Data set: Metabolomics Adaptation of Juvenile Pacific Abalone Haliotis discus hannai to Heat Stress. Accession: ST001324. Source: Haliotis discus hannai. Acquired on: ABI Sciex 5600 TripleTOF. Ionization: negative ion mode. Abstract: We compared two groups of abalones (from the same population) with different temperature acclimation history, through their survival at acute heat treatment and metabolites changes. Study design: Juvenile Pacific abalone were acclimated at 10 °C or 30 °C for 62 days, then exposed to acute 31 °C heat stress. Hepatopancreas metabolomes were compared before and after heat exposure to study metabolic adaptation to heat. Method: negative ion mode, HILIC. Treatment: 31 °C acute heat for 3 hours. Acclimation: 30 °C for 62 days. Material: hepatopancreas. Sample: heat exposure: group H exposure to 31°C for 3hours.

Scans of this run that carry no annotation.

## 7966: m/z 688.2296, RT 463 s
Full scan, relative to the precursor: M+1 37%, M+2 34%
87.008|28.6;113.024|28.6;175.019|33.3;202.059|28.6;216.049|28.6;234.981|33.3;333.037|33.3;438.167|33.3;450.171|33.3;468.174|100.0;494.149|33.3;505.118|33.3;512.157|100.0;670.303|33.3

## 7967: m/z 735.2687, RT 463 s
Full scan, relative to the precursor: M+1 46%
103.042|42.8;119.032|42.8;141.019|100.0;144.065|50.0;155.045|42.8;197.127|42.8;257.158|42.8;290.102|42.8;304.011|42.8;318.113|42.8;333.052|42.8;335.117|42.8;447.179|42.8;466.303|42.8

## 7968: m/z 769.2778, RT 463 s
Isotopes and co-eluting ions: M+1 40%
61.988|66.7;72.990|28.6;141.017|28.6;144.162|28.6;153.062|28.6;157.055|28.6;175.029|28.6;179.056|33.3;204.049|28.6;259.012|28.6;341.112|33.3;343.109|28.6;706.268|33.3;735.238|100.0

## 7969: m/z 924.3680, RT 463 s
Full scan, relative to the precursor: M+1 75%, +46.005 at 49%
149.040|42.8;174.938|42.8;210.071|42.8;218.009|42.8;255.316|42.8;301.122|42.8;304.075|42.8;313.050|42.8;333.039|42.8;365.997|42.8;707.191|50.0;763.279|50.0;769.243|100.0;884.754|50.0

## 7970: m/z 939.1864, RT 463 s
112.954|42.8;284.092|42.8;444.162|42.8;457.046|42.8;458.104|42.8;495.934|42.8;502.550|42.8;502.932|42.8;665.201|50.0;824.810|50.0;899.238|50.0;924.094|50.0;924.316|100.0;924.555|50.0

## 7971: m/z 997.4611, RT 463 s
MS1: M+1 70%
141.014|42.8;391.180|42.8;461.180|42.8;502.216|42.8;515.087|42.8;534.083|42.8;549.084|42.8;569.006|42.8;580.153|42.8;605.236|42.8;877.928|50.0;938.860|50.0;939.114|50.0;939.317|100.0

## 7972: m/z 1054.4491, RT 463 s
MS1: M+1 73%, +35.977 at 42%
79.958|85.7;189.090|85.7;334.117|85.7;423.076|85.7;471.223|85.7;528.150|85.7;549.077|85.7;742.178|85.7;763.244|85.7;797.264|85.7;814.213|85.7;826.340|85.7;994.170|100.0;997.420|100.0

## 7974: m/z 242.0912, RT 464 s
59.016|100.0;78.961|52.2;96.973|7.1;101.072|7.1;168.042|16.6;223.805|8.3;224.007|8.3;224.190|8.3;225.121|8.3;225.900|8.3;226.151|16.6;226.779|8.3;226.949|8.3;228.095|8.3

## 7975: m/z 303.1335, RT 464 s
41.998|42.8;59.014|50.0;61.988|100.0;73.029|42.8;74.031|42.8;96.048|42.8;97.067|42.8;113.056|42.8;115.038|42.8;127.037|42.8;128.038|42.8;140.106|42.8;145.093|50.0;154.107|42.8

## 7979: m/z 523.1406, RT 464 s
41.999|42.8;59.017|42.8;69.037|42.8;78.957|42.8;87.008|42.8;108.011|42.8;113.023|42.8;115.004|100.0;175.027|50.0;265.147|50.0;359.017|50.0;452.311|50.0;461.135|50.0;468.889|50.0

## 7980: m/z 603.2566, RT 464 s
43.021|42.9;61.988|42.9;71.018|42.9;74.030|42.9;87.009|42.9;101.032|42.9;131.037|50.0;132.127|42.9;435.093|50.0;460.941|50.0;505.127|50.0;540.347|50.0;568.169|50.0;585.204|100.0

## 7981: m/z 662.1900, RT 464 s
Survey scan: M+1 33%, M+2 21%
72.996|42.9;325.129|42.9;357.086|100.0;389.059|100.0;438.108|50.0;479.130|50.0;492.180|50.0;500.241|42.9;564.179|100.0;582.121|50.0;584.174|50.0;599.307|50.0;603.205|100.0;644.113|100.0

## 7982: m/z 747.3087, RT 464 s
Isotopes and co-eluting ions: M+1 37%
80.912|28.6;113.027|28.6;115.001|28.6;122.988|33.3;158.043|66.7;280.039|28.6;325.651|28.6;341.105|33.3;389.045|33.3;433.084|33.3;574.194|33.3;662.156|66.7;688.187|100.0;703.306|33.3

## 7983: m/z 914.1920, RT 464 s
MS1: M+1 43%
101.025|85.7;173.047|85.7;285.052|85.7;312.178|85.7;345.999|85.7;425.073|85.7;480.934|85.7;505.987|85.7;564.106|85.7;572.064|85.7;747.340|100.0;874.517|100.0;896.189|100.0;905.477|100.0

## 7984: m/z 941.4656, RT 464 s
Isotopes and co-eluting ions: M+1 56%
45.000|42.9;301.095|42.9;377.160|42.9;459.064|42.9;529.109|42.9;533.138|42.9;780.254|50.0;805.347|50.0;822.370|50.0;901.291|50.0;901.747|50.0;914.179|100.0;923.384|50.0;932.936|50.0

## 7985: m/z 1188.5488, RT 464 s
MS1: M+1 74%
96.961|42.8;112.984|42.8;114.912|42.8;499.085|42.8;520.129|42.8;531.161|42.8;621.282|42.8;690.223|42.8;702.252|42.8;732.182|42.8;751.168|42.8;803.263|42.8;941.390|100.0;1179.941|50.0

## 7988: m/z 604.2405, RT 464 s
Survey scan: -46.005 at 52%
87.008|85.7;89.026|85.7;111.009|85.7;119.037|85.7;131.031|85.7;160.023|85.7;175.070|100.0;179.049|100.0;216.044|85.7;225.051|85.7;297.165|85.7;500.093|100.0;560.131|100.0;578.147|100.0

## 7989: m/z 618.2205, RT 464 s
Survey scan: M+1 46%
59.014|85.7;89.021|85.7;98.025|85.7;111.016|85.7;122.975|85.7;127.049|85.7;165.012|100.0;172.098|85.7;175.017|100.0;237.094|85.7;394.143|100.0;438.123|100.0;555.322|100.0;600.240|100.0

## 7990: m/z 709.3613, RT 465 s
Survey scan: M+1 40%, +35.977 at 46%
85.031|21.4;142.042|25.0;257.152|50.0;303.166|50.0;315.120|25.0;341.112|25.0;343.148|25.0;405.169|75.0;526.195|25.0;600.240|25.0;618.123|25.0;649.234|100.0;665.342|50.0;679.257|25.0

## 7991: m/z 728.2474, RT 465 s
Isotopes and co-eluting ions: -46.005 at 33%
61.988|100.0;136.007|28.6;138.062|28.6;303.169|66.6;405.144|33.3;427.063|33.3;572.034|33.3;587.143|33.3;593.977|33.3;608.989|33.3;701.913|33.3;706.280|33.3;709.166|33.3;709.484|33.3

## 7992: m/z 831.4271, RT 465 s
243.021|3.8;402.994|13.2;482.961|41.4;505.118|4.4;531.025|4.4;606.073|4.4;629.023|45.1;683.840|4.4;686.039|100.0;728.414|4.4;769.406|4.4;787.201|4.4;801.305|8.8;813.371|4.4

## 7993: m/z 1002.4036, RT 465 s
85.029|28.6;482.964|100.0;629.030|66.6;686.057|100.0;736.241|33.3;817.227|33.3;831.215|33.3;831.381|66.6;832.103|100.0;864.245|33.3;958.350|33.3;984.203|33.3;984.340|33.3;987.344|33.3

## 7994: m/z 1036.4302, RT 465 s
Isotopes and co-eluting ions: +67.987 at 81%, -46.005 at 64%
61.986|42.9;175.029|42.9;213.095|42.9;233.024|42.9;532.007|42.9;593.275|42.9;707.991|50.0;736.218|42.9;737.210|42.9;854.092|50.0;960.296|50.0;996.830|50.0;1002.397|100.0;1027.211|50.0

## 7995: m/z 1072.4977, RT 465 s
96.962|42.9;112.984|100.0;708.152|42.9;709.046|42.9;854.071|50.0;874.322|50.0;934.658|42.9;942.848|42.9;975.590|50.0;982.647|50.0;1001.263|50.0;1012.223|50.0;1028.410|50.0;1036.339|100.0

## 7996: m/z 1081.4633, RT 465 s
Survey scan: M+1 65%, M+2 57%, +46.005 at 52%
70.030|42.9;526.124|42.9;593.199|42.9;629.009|42.9;686.849|42.9;793.665|42.9;795.266|42.9;826.142|42.9;832.086|50.0;991.269|42.9;991.703|42.9;993.306|42.9;1072.377|100.0;1072.607|50.0

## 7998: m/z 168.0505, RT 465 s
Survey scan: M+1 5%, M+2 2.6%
78.961|100.0;92.023|28.6;123.005|28.6

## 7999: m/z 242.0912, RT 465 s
59.013|100.0;78.959|56.4;80.926|2.7;81.076|2.7;83.023|2.7;86.071|2.7;96.963|2.7;98.029|2.7;100.043|2.7;122.988|3.2;125.076|3.2;168.048|6.3;180.098|2.7;226.025|3.2

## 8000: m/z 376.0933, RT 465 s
59.011|33.3;61.987|100.0;78.962|66.7;80.966|28.6;88.037|28.6;92.025|28.6;96.005|28.6;96.974|33.3;120.025|33.3;126.055|28.6;127.021|28.6;134.045|33.3;255.094|33.3;313.180|66.7

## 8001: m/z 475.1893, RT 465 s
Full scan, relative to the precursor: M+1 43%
42.000|42.8;59.942|42.8;61.987|50.0;78.956|42.8;96.966|50.0;105.994|50.0;128.030|50.0;183.052|50.0;199.068|50.0;328.113|100.0;346.132|50.0;412.201|50.0;431.113|50.0;457.169|50.0

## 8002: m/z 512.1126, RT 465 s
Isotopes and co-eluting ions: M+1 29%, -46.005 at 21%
59.015|50.0;87.003|25.0;115.007|75.0;128.035|25.0;157.010|50.0;175.032|50.0;193.012|25.0;216.049|25.0;259.012|50.0;291.034|100.0;333.050|75.0;336.052|50.0;393.075|75.0;452.344|100.0

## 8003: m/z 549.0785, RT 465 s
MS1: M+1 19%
59.015|4.5;78.956|9.1;96.972|9.1;111.015|9.1;158.919|4.5;192.992|4.5;272.948|4.5;290.972|18.2;305.024|18.2;326.060|4.5;384.976|13.6;402.986|100.0;452.323|9.1;486.290|9.1

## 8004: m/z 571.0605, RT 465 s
61.997|33.3;71.046|28.6;78.959|28.6;101.026|28.6;131.008|28.6;141.022|28.6;146.046|28.6;168.050|28.6;170.038|28.6;305.021|33.3;313.175|33.3;402.992|66.7;406.962|100.0;562.242|33.3

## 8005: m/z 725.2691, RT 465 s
61.989|21.4;161.041|100.0;281.080|25.0;323.108|21.4;328.985|21.4;341.115|25.0;383.125|25.0;425.143|50.0;443.135|50.0;503.140|50.0;545.186|50.0;587.184|75.0;605.191|50.0;665.194|50.0

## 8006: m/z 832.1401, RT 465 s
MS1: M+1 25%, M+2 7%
176.936|2.0;384.987|3.1;402.986|8.0;482.964|49.8;531.045|3.1;629.009|50.3;686.047|100.0

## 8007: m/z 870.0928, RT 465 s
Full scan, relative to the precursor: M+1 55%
272.945|8.0;335.159|8.0;341.110|8.0;402.992|9.3;482.955|37.2;629.034|27.9;666.931|9.3;672.109|9.3;686.050|100.0;705.963|9.3;724.022|18.6;810.125|9.3;832.091|37.2;832.221|18.6

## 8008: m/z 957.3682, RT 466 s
170.041|100.0;184.059|85.7;774.213|100.0;807.224|100.0;837.320|100.0;837.735|100.0;857.262|100.0;870.023|100.0;870.288|100.0;897.246|100.0;898.013|100.0;911.276|100.0;939.507|100.0;954.370|100.0

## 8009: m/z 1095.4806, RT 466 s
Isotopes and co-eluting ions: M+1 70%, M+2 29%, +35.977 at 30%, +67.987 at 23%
141.020|28.6;457.190|28.6;533.207|28.6;686.050|28.6;742.447|28.6;744.205|28.6;746.243|28.6;772.201|28.6;833.121|28.6;877.350|28.6;885.298|28.6;957.316|100.0;1015.333|33.3;1016.346|66.7

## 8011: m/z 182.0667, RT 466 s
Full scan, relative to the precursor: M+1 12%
59.017|25.0;69.014|21.4;78.959|100.0;79.958|50.0;83.011|21.4;96.961|21.4;108.024|50.0;124.015|21.4

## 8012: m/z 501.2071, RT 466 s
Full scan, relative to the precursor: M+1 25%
61.988|100.0;99.026|50.0;128.037|100.0;141.022|50.0;145.013|50.0;146.051|50.0;184.979|50.0;223.041|50.0;225.102|50.0;243.096|50.0;281.024|50.0;325.114|50.0;354.126|100.0;421.321|100.0

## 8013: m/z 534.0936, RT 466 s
61.994|33.3;71.010|28.6;80.914|66.7;332.097|33.3;415.050|100.0;426.108|33.3;471.288|66.7;489.046|33.3;493.088|33.3;494.078|66.7;494.584|33.3;501.156|33.3;501.273|33.3;516.061|33.3

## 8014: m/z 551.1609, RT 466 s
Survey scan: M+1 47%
59.019|42.8;87.011|42.8;101.903|42.8;141.017|42.8;141.998|42.8;175.019|50.0;217.093|50.0;264.073|50.0;307.023|50.0;313.100|100.0;333.050|50.0;375.117|50.0;404.983|100.0;469.072|50.0

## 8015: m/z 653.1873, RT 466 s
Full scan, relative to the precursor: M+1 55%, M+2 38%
113.022|28.6;142.047|33.3;272.094|33.3;306.080|66.6;346.078|33.3;348.080|100.0;380.040|66.6;477.047|33.3;477.980|33.3;524.095|33.3;555.058|33.3;592.998|33.3;609.188|33.3;635.235|33.3

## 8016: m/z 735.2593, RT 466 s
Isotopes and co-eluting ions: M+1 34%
141.014|42.9;179.053|50.0;191.060|50.0;233.070|50.0;243.028|50.0;413.134|100.0;584.103|50.0;589.175|100.0;590.199|50.0;597.129|50.0;675.184|50.0;713.214|50.0;717.789|50.0;726.308|50.0

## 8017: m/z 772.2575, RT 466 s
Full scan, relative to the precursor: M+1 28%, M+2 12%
65.047|28.6;124.006|33.3;131.032|28.6;164.001|28.6;166.021|100.0;175.021|33.3;208.017|28.6;268.050|33.3;269.087|28.6;378.073|28.6;403.813|28.6;413.129|28.6;709.496|66.7;735.247|100.0

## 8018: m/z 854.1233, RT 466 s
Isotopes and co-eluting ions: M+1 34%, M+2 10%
290.037|6.7;406.951|6.7;424.958|6.7;504.926|6.7;572.115|13.3;651.015|6.7;656.142|6.7;687.270|6.7;690.017|6.7;708.014|96.8;710.275|6.7;724.593|6.7;772.212|100.0;794.201|13.3

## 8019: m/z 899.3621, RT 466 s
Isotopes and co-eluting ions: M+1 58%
105.049|42.9;462.095|42.9;491.180|42.9;508.871|42.9;525.560|42.9;526.485|42.9;549.127|42.9;565.238|42.9;708.022|100.0;716.201|100.0;782.254|50.0;839.054|50.0;854.076|100.0;881.313|50.0

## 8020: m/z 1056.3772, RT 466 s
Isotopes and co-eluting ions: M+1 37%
143.995|42.8;413.292|42.8;443.218|42.8;489.391|42.8;497.065|42.8;580.065|42.8;624.109|42.8;640.587|42.8;707.222|50.0;731.118|42.8;854.088|50.0;899.298|100.0;996.228|50.0;1053.041|50.0

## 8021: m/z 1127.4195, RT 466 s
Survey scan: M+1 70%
354.065|28.6;381.013|28.6;425.085|28.6;537.261|28.6;703.173|28.6;707.181|28.6;801.381|28.6;944.226|28.6;947.169|28.6;997.248|28.6;1005.662|28.6;1006.567|28.6;1056.341|100.0;1109.238|33.3

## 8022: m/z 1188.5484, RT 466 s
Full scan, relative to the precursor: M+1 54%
722.151|85.7;772.212|85.7;786.036|85.7;796.809|85.7;826.175|85.7;904.218|85.7;928.560|85.7;929.442|85.7;948.311|85.7;959.583|85.7;967.391|85.7;968.611|85.7;1127.369|100.0;1128.303|100.0

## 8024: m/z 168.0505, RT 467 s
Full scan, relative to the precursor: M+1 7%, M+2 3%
78.959|100.0

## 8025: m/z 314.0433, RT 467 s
61.988|100.0;78.962|66.7;96.969|33.3;98.028|28.6;100.075|28.6;102.054|28.6;112.044|28.6;116.070|28.6;117.075|28.6;124.001|28.6;128.034|28.6;155.128|28.6;181.987|28.6;184.111|28.6

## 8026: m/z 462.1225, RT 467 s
61.991|66.6;78.961|66.6;128.029|66.6;129.042|33.3;146.037|33.3;185.059|33.3;188.995|33.3;199.072|100.0;223.992|33.3;314.103|33.3;315.095|33.3;328.126|33.3;329.112|66.6;444.139|66.6

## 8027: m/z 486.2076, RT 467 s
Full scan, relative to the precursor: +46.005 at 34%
61.986|50.0;78.961|50.0;122.988|50.0;140.990|50.0;168.041|100.0;182.064|50.0;200.094|50.0;225.018|100.0;326.047|100.0;328.236|50.0;385.084|50.0;386.074|50.0;415.093|50.0;427.119|100.0

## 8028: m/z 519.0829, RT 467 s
41.999|28.6;61.993|33.3;74.024|28.6;78.918|28.6;175.021|33.3;182.993|33.3;189.007|33.3;196.986|33.3;373.051|66.7;413.197|66.7;456.316|100.0;483.313|100.0;486.178|66.7;486.287|66.7

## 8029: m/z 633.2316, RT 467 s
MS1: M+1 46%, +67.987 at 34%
124.006|17.1;129.023|17.1;156.029|17.1;175.023|20.0;182.000|17.1;223.022|17.1;233.072|17.1;235.046|17.1;246.065|17.1;333.055|20.0;519.197|20.0;570.359|20.0;615.193|20.0;633.225|100.0

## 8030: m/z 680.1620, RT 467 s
246.069|85.7;252.033|85.7;282.030|85.7;299.130|85.7;305.058|85.7;306.083|85.7;321.050|100.0;351.034|100.0;401.025|100.0;497.068|100.0;498.919|85.7;516.061|100.0;523.057|85.7;640.168|100.0

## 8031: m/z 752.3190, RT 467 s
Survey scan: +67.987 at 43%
63.941|28.6;208.046|28.6;220.035|28.6;268.145|28.6;296.836|28.6;299.157|28.6;300.038|28.6;320.126|28.6;545.160|33.3;613.169|33.3;680.178|33.3;692.259|100.0;722.250|33.3;743.259|33.3

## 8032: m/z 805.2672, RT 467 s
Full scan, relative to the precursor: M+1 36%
126.899|42.9;141.009|42.9;183.179|42.9;189.042|42.9;199.177|42.9;257.113|42.9;274.089|42.9;481.110|50.0;643.194|100.0;685.006|50.0;685.149|50.0;745.214|50.0;752.479|50.0;765.246|50.0

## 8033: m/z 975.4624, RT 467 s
198.056|42.8;311.163|42.8;402.115|42.8;403.102|42.8;430.086|42.8;489.136|42.8;495.103|42.8;496.116|42.8;503.134|42.8;632.012|42.8;805.221|100.0;805.376|50.0;915.239|100.0;935.815|50.0

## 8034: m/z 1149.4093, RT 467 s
127.034|42.9;373.016|42.9;387.437|42.9;404.129|42.9;405.122|42.9;434.056|42.9;705.209|42.9;774.280|42.9;862.297|42.9;934.204|42.9;942.909|42.9;946.663|42.9;973.686|42.9;975.384|100.0
